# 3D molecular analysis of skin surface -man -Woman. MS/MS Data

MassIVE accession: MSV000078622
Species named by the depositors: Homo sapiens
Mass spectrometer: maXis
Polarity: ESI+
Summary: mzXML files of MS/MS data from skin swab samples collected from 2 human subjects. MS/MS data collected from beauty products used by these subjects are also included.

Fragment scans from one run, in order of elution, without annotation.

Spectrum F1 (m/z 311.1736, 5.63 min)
[
105.0670: 0.89
119.0846: 0.70
135.0573: 0.58
135.9769: 0.09
142.9405: 1.00
143.9679: 0.11
197.0879: 0.87
209.0605: 0.19
251.1129: 0.51
256.0780: 0.53
263.8380: 0.38
264.2939: 0.38
264.3327: 0.62
269.1682: 0.62
295.2291: 0.58
308.2131: 0.40
309.1185: 0.87
309.1723: 0.68
]

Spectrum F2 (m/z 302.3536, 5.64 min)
[
154.8397: 0.35
172.9251: 0.15
205.1919: 0.33
236.8615: 0.39
241.2483: 0.55
247.7975: 0.45
248.1203: 0.35
249.2278: 0.40
254.3012: 0.44
255.2762: 0.35
265.1291: 0.42
282.2850: 0.37
283.2775: 0.15
284.1891: 0.34
284.2973: 1.00
285.3005: 0.35
286.2860: 0.48
]

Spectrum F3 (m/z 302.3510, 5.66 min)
[
97.1009: 0.24
111.1194: 0.26
171.0284: 0.09
190.0406: 0.24
194.9404: 0.10
229.0483: 0.23
249.2565: 0.16
253.2778: 0.26
255.2798: 0.27
256.0051: 0.30
256.8271: 0.27
259.9070: 0.21
263.8158: 0.12
266.2843: 0.24
271.0587: 0.17
282.2876: 0.27
283.1407: 0.20
283.3382: 0.07
284.2970: 1.00
285.3024: 0.88
]

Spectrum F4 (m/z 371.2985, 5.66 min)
[
116.0708: 0.41
118.0881: 0.47
171.0961: 0.42
172.1178: 0.46
179.0888: 0.27
204.9956: 0.32
227.1221: 0.39
250.9715: 0.46
255.2130: 0.62
268.2764: 0.64
278.9877: 0.25
292.1097: 0.59
298.9333: 0.28
309.1862: 0.37
311.1227: 0.36
317.8555: 0.19
321.3022: 0.19
344.7217: 0.53
354.2326: 0.48
356.0699: 0.53
368.1324: 0.33
368.7779: 0.33
369.1906: 0.42
369.2250: 0.38
369.2611: 1.00
369.4545: 0.27
]

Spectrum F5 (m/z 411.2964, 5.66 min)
[
121.0994: 0.61
170.1475: 0.60
193.9943: 0.61
227.1281: 0.68
237.0242: 0.75
270.2306: 0.70
282.3009: 0.74
283.1747: 0.49
286.1249: 0.33
286.8186: 0.21
291.9702: 0.61
311.1267: 0.18
311.9414: 1.00
314.2933: 0.40
324.0435: 0.30
343.9206: 0.84
344.8991: 0.54
353.2260: 0.61
375.2057: 0.42
387.1820: 0.93
389.1970: 0.60
404.9485: 0.67
409.0831: 0.56
409.1797: 0.40
409.3004: 0.61
]

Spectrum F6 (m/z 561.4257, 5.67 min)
[
180.1101: 0.71
283.8878: 0.52
284.9515: 1.00
297.2569: 1.00
307.2572: 0.52
331.1307: 0.73
339.9286: 0.61
349.1319: 0.57
361.2058: 0.63
371.2503: 0.80
376.3629: 0.55
385.2308: 0.55
385.6879: 0.82
395.1982: 0.55
417.2649: 0.66
419.2751: 0.54
444.8818: 0.57
450.0293: 0.48
451.0344: 0.55
457.1314: 0.73
461.0322: 0.73
485.1882: 0.68
524.3678: 0.73
533.1248: 0.59
544.3284: 0.50
546.9078: 0.79
559.3213: 0.71
559.8024: 0.70
]

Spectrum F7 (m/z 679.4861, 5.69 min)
[
119.0891: 0.33
163.0622: 0.28
194.8516: 0.26
205.0811: 0.43
207.1750: 0.38
251.1638: 0.34
263.2357: 1.00
319.0379: 0.29
327.0232: 0.26
331.1778: 0.34
337.2725: 0.27
339.2210: 0.41
355.2745: 0.33
393.2033: 0.37
454.3407: 0.35
460.1099: 0.26
487.1976: 0.35
491.3126: 0.40
495.0110: 0.26
531.3484: 0.26
544.8485: 0.29
546.9451: 0.26
559.3130: 0.26
597.4261: 0.32
617.8585: 0.26
625.4337: 0.28
640.4559: 0.31
676.4230: 0.28
]

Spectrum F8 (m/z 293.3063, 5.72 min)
[
99.0477: 0.33
107.0094: 0.10
135.0829: 0.43
135.1176: 0.42
142.1224: 0.86
143.8797: 0.32
150.9747: 0.13
160.1347: 1.00
161.1343: 0.45
223.1335: 0.37
224.0410: 0.34
226.9527: 0.40
232.0997: 0.42
235.0402: 0.34
235.8737: 0.38
252.9738: 0.48
253.1225: 0.28
253.9272: 0.36
254.1809: 0.38
255.9668: 0.39
273.1000: 0.54
273.2119: 0.30
274.2186: 0.48
275.1604: 0.41
275.2019: 0.32
291.1344: 0.39
291.2359: 0.33
]

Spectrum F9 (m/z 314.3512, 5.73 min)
[
155.9884: 0.21
183.0424: 0.21
203.0233: 0.15
222.7564: 0.11
223.0623: 0.06
230.8919: 0.18
236.9201: 0.15
248.0047: 0.28
266.2809: 0.21
267.2852: 0.19
290.1848: 0.20
293.2603: 0.06
294.2219: 0.35
296.2934: 1.00
297.2983: 0.26
311.1542: 0.15
]

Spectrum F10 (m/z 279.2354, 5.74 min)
[
135.0069: 0.56
135.1177: 0.35
163.8584: 0.26
164.9836: 0.18
224.1215: 0.37
235.0098: 0.55
242.9732: 0.31
243.0135: 0.47
260.1092: 0.44
277.1790: 1.00
277.2523: 0.40
]

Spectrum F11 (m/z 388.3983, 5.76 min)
[
107.0301: 0.22
149.0229: 0.22
173.1323: 0.20
215.9202: 0.11
222.0621: 0.15
238.9366: 0.25
269.2474: 1.00
270.2456: 0.22
271.2949: 0.08
295.8592: 0.08
300.8942: 0.15
313.1588: 0.13
315.7309: 0.19
325.1263: 0.24
351.2098: 0.16
354.2404: 0.08
358.2399: 0.14
359.8649: 0.24
368.6979: 0.28
369.1815: 0.27
369.2521: 0.13
370.2622: 0.16
372.2212: 0.11
379.3529: 0.25
381.9266: 0.07
386.0673: 0.20
386.1181: 0.11
386.3352: 0.16
]

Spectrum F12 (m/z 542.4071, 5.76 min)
[
108.0991: 0.16
130.0388: 0.47
136.0816: 0.82
177.0948: 0.18
239.1242: 0.77
269.9626: 0.63
280.3155: 0.51
285.1633: 0.72
289.0979: 1.00
307.1772: 0.40
319.1945: 0.63
361.8984: 0.72
381.2464: 0.16
399.2355: 0.86
407.2584: 0.61
410.7270: 0.51
411.2353: 0.63
416.0224: 0.74
443.2302: 0.65
448.0479: 0.81
452.0283: 0.60
498.4921: 0.70
498.9857: 0.74
507.3139: 0.47
539.2760: 0.39
540.2884: 0.79
]
